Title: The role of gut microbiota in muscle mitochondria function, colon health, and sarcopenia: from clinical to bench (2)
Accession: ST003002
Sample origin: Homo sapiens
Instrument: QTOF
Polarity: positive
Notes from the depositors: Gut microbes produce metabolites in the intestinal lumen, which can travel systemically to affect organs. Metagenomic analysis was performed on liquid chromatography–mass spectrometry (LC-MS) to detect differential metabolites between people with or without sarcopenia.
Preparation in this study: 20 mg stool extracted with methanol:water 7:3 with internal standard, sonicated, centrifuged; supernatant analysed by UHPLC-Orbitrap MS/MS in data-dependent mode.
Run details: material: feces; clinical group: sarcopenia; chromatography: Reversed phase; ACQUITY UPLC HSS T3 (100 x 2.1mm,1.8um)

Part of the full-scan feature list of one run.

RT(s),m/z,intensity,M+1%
125,252.1,4.3e2,-
125,382.2,2.9e2,-
126,269.2,1.2e3,-
126,244.2,4.2e2,-
126,303.2,4.0e2,-
126,273.0,3.4e2,-
126,277.1,3.0e2,-
126,341.2,1.2e3,23
126,228.1,8.5e2,-
126,230.1,5.8e2,-
126,311.1,4.2e2,-
126,204.2,3.8e2,-
127,204.1,2.0e3,-
127,198.1,1.4e3,-
127,280.2,8.1e2,-
127,186.1,5.3e2,-
127,252.1,4.0e2,-
127,315.2,3.9e2,-
127,357.2,2.9e2,-
127,313.2,7.6e2,-
127,197.1,7.0e2,-
127,227.1,5.7e2,-
127,123.0,5.7e2,-
127,302.2,4.3e2,-
127,204.1,3.5e2,-
127,87.0,3.2e2,-
127,409.2,3.0e2,-
127,111.0,2.8e2,-
128,270.1,2.2e3,23
128,343.1,7.0e2,-
128,365.1,5.6e2,-
128,85.0,3.1e2,-
128,213.1,1.4e3,-
128,254.1,5.1e2,-
128,288.2,4.5e2,-
128,239.1,4.4e2,-
129,130.1,7.0e2,-
129,371.2,6.5e2,-
129,254.1,5.6e2,-
129,385.2,5.3e2,-
